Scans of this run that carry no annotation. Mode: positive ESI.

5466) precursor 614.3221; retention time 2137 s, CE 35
strong (>30%): 596.4617 595.6014
medium (5-30%): 481.2205 605.4081 437.4779 565.2407 533.4462 540.7844 424.4178 461.1313 344.3024 597.3821 441.3996 341.2320 602.5402 357.3169 606.0955 335.0740 570.4570 319.3505 496.7073 578.3309 480.2361 475.0836 452.1849 559.3656 553.7709 527.4846

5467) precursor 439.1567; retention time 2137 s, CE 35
strong (>30%): 421.2668 277.1517 259.1723 420.4246
medium (5-30%): 403.4630 203.0574 424.2551 393.3226 408.2856 422.0519 341.2781 409.2534 396.2519 429.3958 201.9005 201.0644 365.9778 367.6534 359.1619 311.2202 415.4056 352.0635 324.9893 334.1732 379.0855 260.1516 374.0294 287.0086

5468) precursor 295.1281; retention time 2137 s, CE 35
strong (>30%): 166.0882
medium (5-30%): 149.9708 119.9616 278.1467 277.2615
weak (<5%): 249.0147 258.9684 135.9583 114.8948 162.8663

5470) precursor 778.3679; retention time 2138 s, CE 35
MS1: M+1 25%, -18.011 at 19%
strong (>30%): 570.1029 734.3884 499.6614 616.3655 545.3926
medium (5-30%): 617.4070 361.3358 760.3589 568.6942 649.3461 439.5185 451.2075 257.0543 416.1849 751.2037 559.2752 340.0821 556.2462 724.6722 580.5500 630.9582 645.5648

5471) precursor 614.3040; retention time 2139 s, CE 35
strong (>30%): 596.3749 578.2231 595.5342 524.2916
medium (5-30%): 384.1375 583.8215 366.8998 569.5329 470.2307 433.7368 540.1036 437.6967 492.4108 449.4321 310.0505 570.4299 326.1584 276.1448 567.9830 553.4069 453.1472 408.3614 604.8667 414.2473 193.0768 446.1650 558.5993 440.0321

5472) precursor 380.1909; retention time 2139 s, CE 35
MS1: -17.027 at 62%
strong (>30%): 305.2127 362.2996 361.4342
medium (5-30%): 200.9089 129.0962 363.0721 370.4405 306.2993 334.2600 278.1070 336.2416 344.2040
weak (<5%): 371.8460 234.1482 125.0463 359.3098 312.0752 112.0090 274.2950 335.2784 233.2686 320.1552 327.2081

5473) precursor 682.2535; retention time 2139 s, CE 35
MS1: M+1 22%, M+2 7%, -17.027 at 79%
strong (>30%): 521.3376 341.1992 429.3028 486.6542 666.3400 342.3092 545.2473 667.1807 522.1979 507.4100 616.7534 636.1573
medium (5-30%): 648.5793 505.3187 424.2838 652.4238 665.3782 560.4011 588.9524 504.4774 572.4149 275.1746 527.5237 650.5248 249.2000 467.2970 647.3212 488.1725

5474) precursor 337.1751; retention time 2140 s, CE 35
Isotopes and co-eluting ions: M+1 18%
strong (>30%): 161.0491 177.0612 248.1691 277.1339 144.0859
medium (5-30%): 187.0935 319.1664 249.0929 169.0795 178.0355 278.1079 320.1753 162.1330 125.0309 234.1564 145.0271 143.0719 127.1166 126.0666
weak (<5%): 235.2124 188.1336 186.2003 170.1261

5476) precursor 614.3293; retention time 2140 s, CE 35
strong (>30%): 596.3096
medium (5-30%): 578.5728 485.2430 577.9015 557.5096 358.2957 570.2515 605.8115 437.3427 405.1371 245.1925 541.4240 524.6248 434.7114 530.1271 574.3718 602.0805 457.4160 490.0933 417.6516 431.3386 549.7043 414.3673 594.3869 493.5345 361.3166 406.1377
weak (<5%): 419.7663

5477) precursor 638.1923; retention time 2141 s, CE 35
strong (>30%): 406.9481 389.0399 424.8115 230.9603 248.8134
medium (5-30%): 409.2859 371.0995 287.1643 619.8665 545.8677 476.3591 304.9569 221.0313 505.1414 442.1466 427.3480 391.2347 620.5916 273.2394 203.1357 482.2602 558.3200 229.2564 509.4421 615.3281 490.2778 551.6191 277.0629

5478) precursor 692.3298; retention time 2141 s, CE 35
strong (>30%): 674.3627 563.3085 648.5063 669.9070 645.8461 366.3016 502.5538 459.7910
medium (5-30%): 508.3737 308.2975 644.1934 661.1496 369.0485 506.6097 627.9305 602.6030 203.0413 655.9207 530.5894 211.9374 595.1591 277.8018 603.9542 571.1863 216.9561 458.1336 315.0299 333.2518

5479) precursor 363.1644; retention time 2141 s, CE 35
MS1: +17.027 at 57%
strong (>30%): 345.1963 317.2144 353.7408 201.1014 303.0588 344.2290
medium (5-30%): 335.0489 316.2081 125.0172 272.9872 304.1982 327.0941 334.1826 195.1973 355.2683 300.0490 247.0631 234.0916 309.1642 258.9781 326.1185 259.9911 165.1447 298.9813 261.0727 177.1781 243.1440 285.0185

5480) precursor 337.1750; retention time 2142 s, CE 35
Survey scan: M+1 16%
strong (>30%): 161.0740 177.0202 248.1375 144.0556 277.1612
medium (5-30%): 187.0941 249.1873 319.2341 178.1576 145.0320 278.2559 162.1518 320.2017 169.0639 127.0091 143.1221 234.1465 125.1434
weak (<5%): 188.1442 126.0740 235.1687 265.2079

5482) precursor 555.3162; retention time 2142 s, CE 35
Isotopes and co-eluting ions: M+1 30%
strong (>30%): 305.2362 537.4943 234.1954
weak (<5%): 177.1040

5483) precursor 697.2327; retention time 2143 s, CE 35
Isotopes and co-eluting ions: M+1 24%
strong (>30%): 503.2146 679.2357 398.1617 664.4133 676.5316 661.9100 576.3995 659.4470 484.9580 521.1932 678.3525 665.6755 377.9924 533.9890 500.7746 661.0544 632.3365
medium (5-30%): 252.0721 335.0550 246.0410 352.9835 319.3969 549.5540 610.0557 462.9723 315.1956 692.4939 435.1354

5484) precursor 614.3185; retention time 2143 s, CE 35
strong (>30%): 596.2415 595.4780 591.9509 570.0781 604.8408 320.1734 599.3464 586.5599 467.1886 554.1431 485.2678
medium (5-30%): 437.4022 582.4552 456.8461 601.9306 515.2237 490.0844 551.1928 249.0601 600.2943 324.3700 363.2851 482.5196 451.2916 472.3531 589.8749 368.4328 372.7548

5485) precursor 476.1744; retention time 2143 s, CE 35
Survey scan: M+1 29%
strong (>30%): 279.1155 165.0812 458.3732 326.8326 147.0398
medium (5-30%): 309.1518 189.0222 207.1152 260.9471 312.1118 344.1791 296.9855 457.3527 258.7669 467.1330 325.7277 295.0897 242.9993 149.9026 240.8915
weak (<5%): 200.9987 347.2181 346.1826 441.1410 210.9643 213.1832 171.0227 342.9650

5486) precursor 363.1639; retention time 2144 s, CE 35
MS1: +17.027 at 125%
strong (>30%): 345.2100 344.3219 303.2168 201.1663 124.9915
medium (5-30%): 317.2713 327.2031 301.0508 350.6520 332.3152 259.0359 347.9593 177.0316 155.0140 273.1566 249.2765 297.2575 309.1238 302.1079 247.2602 299.1712 346.8542 242.9286 158.1859 326.3804 308.0956 234.1813 245.2437

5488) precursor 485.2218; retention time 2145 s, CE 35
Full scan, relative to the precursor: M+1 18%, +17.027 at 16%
strong (>30%): 467.2855 320.8813 339.0391 466.3410 146.9353 308.9848
medium (5-30%): 322.3488 162.9187 353.0855 411.3313 286.9524 337.2832 476.9153 144.8716 338.2106 468.4956 305.2369 448.1725 407.4151 308.3771 423.3880 474.7390 432.5131 452.2816 335.3658 373.8848 419.2879 364.9358

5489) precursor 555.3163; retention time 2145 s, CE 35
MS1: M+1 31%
strong (>30%): 305.2444 537.4305
medium (5-30%): 234.2126
weak (<5%): 177.0281

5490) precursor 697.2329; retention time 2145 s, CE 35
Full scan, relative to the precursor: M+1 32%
strong (>30%): 679.4023 503.1597 678.6292 485.2741 510.2728 531.3165 681.2255 449.2892
medium (5-30%): 669.8084 367.0313 564.5905 308.3634 522.1476 521.2813 490.9774 384.3247 572.9694 494.2657 534.4094 568.4025 639.9296 449.9561 403.2448 653.3151 624.5633 633.0235 517.1717 622.4208

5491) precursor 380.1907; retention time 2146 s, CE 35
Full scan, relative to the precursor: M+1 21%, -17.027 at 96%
strong (>30%): 305.2466
medium (5-30%): 129.0673 306.3150 362.3536 234.2016 332.0793
weak (<5%): 200.7949 344.0352 363.3453 130.1412 233.1582 371.4220

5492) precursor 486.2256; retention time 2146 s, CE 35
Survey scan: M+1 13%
strong (>30%): 468.1015 339.0651
medium (5-30%): 357.2712 146.9693 322.0090 321.1192 450.2510 449.1819 305.2792 324.0641 444.8548 393.4226 147.9806 432.4678 476.8283
weak (<5%): 283.1712 323.3537 339.8387 372.1498 422.2748 265.0969 309.1062 354.2467 405.2915 414.2432 433.2237 319.8356 197.0209

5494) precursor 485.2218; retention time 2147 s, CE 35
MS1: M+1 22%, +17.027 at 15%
strong (>30%): 339.0083 320.8923 146.9460 466.4618 305.1255 308.8047 467.2474
medium (5-30%): 162.9573 322.3136 319.8509 337.3195 475.9624 449.1534 323.2224 144.8339 435.4669 338.2626 388.4708
weak (<5%): 455.1875 364.3379 395.1936 420.8745 410.2645 353.0967 431.0589 391.6796 437.1849 285.2129

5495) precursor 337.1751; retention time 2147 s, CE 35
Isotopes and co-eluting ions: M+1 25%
strong (>30%): 161.0867 176.9963 248.1376 277.1296 144.0466
medium (5-30%): 187.1691 319.0906 169.0653 145.0584 234.2305 127.0462 125.1591
weak (<5%): 126.0705 320.1188 265.3073

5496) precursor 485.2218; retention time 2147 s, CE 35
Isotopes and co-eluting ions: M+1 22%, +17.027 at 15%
strong (>30%): 468.3270 339.1259
medium (5-30%): 357.0665 467.7105 321.9423 321.1674 146.9106 450.2473 152.0408 339.9987 265.0702 309.9415 476.4451 477.2110 324.3008 170.2033 148.1451 308.1396 179.0934 308.8323 404.9614
weak (<5%): 451.0732 352.6786 286.3091 293.0339 433.4668 197.0321 469.2657

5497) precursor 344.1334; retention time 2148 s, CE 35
strong (>30%): 164.9691 146.9615
medium (5-30%): 309.0430 180.0856 181.9864 326.2094
weak (<5%): 327.2513 308.2081

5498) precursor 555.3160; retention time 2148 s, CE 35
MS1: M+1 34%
strong (>30%): 305.2142
medium (5-30%): 234.1140 537.4453 306.2437 538.3698
weak (<5%): 235.2314 177.1052

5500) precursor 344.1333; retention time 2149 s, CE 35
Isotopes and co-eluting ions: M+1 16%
strong (>30%): 164.9808 147.0556
medium (5-30%): 309.0905 180.0424 181.9437
weak (<5%): 326.2210 327.2614

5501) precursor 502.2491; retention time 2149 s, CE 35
strong (>30%): 484.4261
medium (5-30%): 427.2493 438.0653 457.4417 373.2164 414.3109 485.3973 458.3080 465.5678 339.8298 466.5135 474.1830 387.1397 416.4001 370.1483 332.7169 440.4593 308.1505 493.7721 364.1586 415.0594 431.3020 359.1487 369.4198 482.1322 464.3889 380.8844 385.4387

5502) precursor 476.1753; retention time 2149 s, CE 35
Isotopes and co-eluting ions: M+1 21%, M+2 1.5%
strong (>30%): 279.1600 280.1433 165.0154 146.9980 326.7988 327.8423
medium (5-30%): 308.9885 207.0469 459.2845 165.9682 148.1573 189.1127 309.9860 296.9609 458.3189 344.0804 261.1937 208.1542 294.9440 345.1703 312.1697 243.1418 258.9274 297.9527 262.1006 326.1062 313.1546 190.0811

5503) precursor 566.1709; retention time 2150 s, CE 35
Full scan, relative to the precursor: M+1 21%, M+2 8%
strong (>30%): 531.0560 530.3839 337.0482 512.9418 354.9388 319.0192 494.6567
medium (5-30%): 422.9940 354.0582 406.9512 495.3245 512.0432 424.8963 333.1443 405.0024 369.0976 460.2253 476.9480 228.9635 548.3307 233.1818 351.1149 547.5164 193.1157 246.9581 529.0453 187.1785 403.1808

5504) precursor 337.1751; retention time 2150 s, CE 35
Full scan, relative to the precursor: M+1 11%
strong (>30%): 161.1271 176.9702 248.1445 277.1945 144.0917
medium (5-30%): 187.0811 319.1608 169.0781 127.0699 143.1605 234.1723 145.0345 125.0922
weak (<5%): 328.0327 126.0411 320.2545 291.1235

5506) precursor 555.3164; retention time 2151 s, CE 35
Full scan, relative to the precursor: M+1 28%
strong (>30%): 305.2314 537.4944 234.0506
medium (5-30%): 306.2095 538.4399
weak (<5%): 235.1535 177.0897

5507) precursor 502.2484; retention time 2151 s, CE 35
strong (>30%): 484.3305 493.0407
medium (5-30%): 483.3754 340.1277 441.1571 485.5107 427.1864 464.9875 191.0732 371.2325 408.8892 455.8114 400.2451 314.3731 195.0021 473.1319 406.4439 357.3539 170.1380 338.9533 335.1049 322.1244 333.4095 341.3753 437.4120 369.2477 429.2650 328.3134

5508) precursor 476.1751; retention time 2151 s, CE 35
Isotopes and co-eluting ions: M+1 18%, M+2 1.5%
strong (>30%): 279.0735 165.0847 326.7797 280.1542 308.8832 147.0218 207.0506
medium (5-30%): 309.9883 459.2260 166.0808 189.0630 458.2925 344.0810 327.8040 148.0614 345.1422 260.8972 298.0793 325.8533 313.2551 150.0078 312.0571 262.0953 208.1532 243.1383 295.1723 258.8506 190.1494

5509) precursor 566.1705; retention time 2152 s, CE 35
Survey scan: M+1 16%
strong (>30%): 530.8133 336.8819 513.1216 355.0992
medium (5-30%): 512.4232 494.9658 423.1443 319.2677 354.0759 529.7504 369.0144 425.1060 547.8069 460.2712 215.0497 228.9837 404.7432 407.0068 333.2805 389.1772 548.5780
weak (<5%): 332.6506 231.1181 247.1248 476.3779 188.9756 511.1174 213.0207

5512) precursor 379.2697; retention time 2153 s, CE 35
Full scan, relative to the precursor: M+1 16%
strong (>30%): 305.2153
medium (5-30%): 129.1282 361.2839 112.0998 234.2098
weak (<5%): 245.1090

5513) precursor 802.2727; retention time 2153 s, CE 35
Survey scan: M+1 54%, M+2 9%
strong (>30%): 784.8972 630.4694 660.6880 790.2799 783.7932 763.9368 672.1844 484.1635 656.4299
medium (5-30%): 558.4318 516.1074 700.5301 758.8664 524.0267 348.3836 508.2664 490.4394 600.5906 737.4993 768.5452 359.0566 704.7264 446.1377 769.5001 696.4569 582.0331 766.1037 455.0579

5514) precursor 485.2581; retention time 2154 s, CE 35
strong (>30%): 320.8835 339.0747 467.3236
medium (5-30%): 305.0719 146.9570 309.0191 163.0024 338.3290 308.3267 322.0267 466.2760 145.0799 468.3657 302.7634 322.9958
weak (<5%): 449.2607 476.4643 287.0909 258.7485 463.0648 337.0834 251.1127 235.1918 411.8570 284.8692 440.8534 407.3106 335.0533

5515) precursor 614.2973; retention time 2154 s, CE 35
strong (>30%): 596.3880 451.3105 452.1412 605.0684 539.6940 450.0749
medium (5-30%): 515.0378 482.3115 288.1706 497.0394 507.4279 595.4792 597.5207 535.8015 365.2514 437.4066 435.2219 453.4649 276.1666 570.3038 289.2878 305.8983 468.4211 548.7226 560.3546 591.8391 232.1439 485.0120

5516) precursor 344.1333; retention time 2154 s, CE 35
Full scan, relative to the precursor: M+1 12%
strong (>30%): 164.9798 146.9833
medium (5-30%): 165.9655 148.0422 309.0324 180.0516 181.9210 309.9906 327.1560
weak (<5%): 308.3379 326.3091 181.0759 183.0071

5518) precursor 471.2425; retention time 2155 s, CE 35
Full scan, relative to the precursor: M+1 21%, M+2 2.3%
strong (>30%): 339.0108 176.9443
medium (5-30%): 158.9269 453.1678 452.2931 427.2721 308.7628 446.1889 354.3593 379.4336
weak (<5%): 464.5217 440.3979 422.6515 429.9972 395.2354 202.8798 454.3338 435.3028 462.0291 434.2601 295.0180 325.3705 226.7919 444.4012 449.9163 291.2602 337.6814 392.1233

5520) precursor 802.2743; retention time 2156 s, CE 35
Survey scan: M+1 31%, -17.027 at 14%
strong (>30%): 639.5959 784.5226 626.4005 617.8388 771.8184 507.7141 785.4470 483.0289 720.9619 470.2747 766.4069 746.3713 669.6240
medium (5-30%): 621.3230 648.2573 755.8513 622.5636 620.3235 505.2632 630.0427 670.3885 331.9752 511.3450 708.5031 502.0736 343.4117 401.2931 558.3100

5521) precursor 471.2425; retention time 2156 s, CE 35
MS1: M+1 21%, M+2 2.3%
strong (>30%): 454.1616 325.1465
medium (5-30%): 339.1412 340.0247 310.2120 292.2665 459.0283 343.3063 341.3710 428.2536 463.4767 355.1454 182.1481 159.1284 462.6905 178.1399 278.0483 305.3311 431.2383 289.7401 264.1966 437.3536 406.2354 426.3000 298.1642 379.3503 443.1243 251.1068

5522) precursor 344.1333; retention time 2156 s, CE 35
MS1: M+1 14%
strong (>30%): 164.9630 146.9973
medium (5-30%): 166.0930 148.0176 309.0702 179.9940 182.0446 310.0318
weak (<5%): 327.2398 326.3602 183.1160 181.1395

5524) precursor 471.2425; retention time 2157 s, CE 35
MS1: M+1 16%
strong (>30%): 339.0003 176.9215
medium (5-30%): 453.3600 427.2955 159.0645 309.1556 340.2716 354.2524 247.2950
weak (<5%): 308.1534 456.8022 383.3016 384.2621 399.3055 294.3645 462.2397 424.9363 350.2784 355.3326 189.1323 273.2166 321.0056 297.1910 403.2835 324.9010 382.2296 202.0839 363.0233

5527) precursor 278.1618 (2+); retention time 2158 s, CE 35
strong (>30%): 379.3971 177.0790
weak (<5%): 260.2220 216.2208

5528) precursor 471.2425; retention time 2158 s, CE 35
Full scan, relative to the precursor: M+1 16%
strong (>30%): 453.8412 339.9620 325.2021 176.9737 455.5166 436.2965
medium (5-30%): 339.2676 310.2188 177.9934 414.4901 426.3624 431.3530 384.2740 437.3477 308.0923 425.4837 272.3372 318.1125 343.1235 305.1584 158.8773 303.2669 355.3146 290.6817 182.1687 410.2978 427.2744 232.1560

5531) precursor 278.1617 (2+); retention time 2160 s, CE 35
strong (>30%): 379.3464 177.0648
weak (<5%): 260.0922 216.2263 268.8053

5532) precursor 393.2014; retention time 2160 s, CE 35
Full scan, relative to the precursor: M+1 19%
strong (>30%): 234.1266
medium (5-30%): 217.2531
weak (<5%): 177.1219 243.1894 375.2086

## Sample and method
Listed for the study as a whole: Petroselinum crispum, blank sample
Acquired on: LTQ-FT (Thermo Fisher Scientific)
This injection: tissue: root; organism: Petroselinum crispum; cultivar: Paramount; treatment: cultivation shelf grown
Dataset: LC-MS analysis of parsley
Accession: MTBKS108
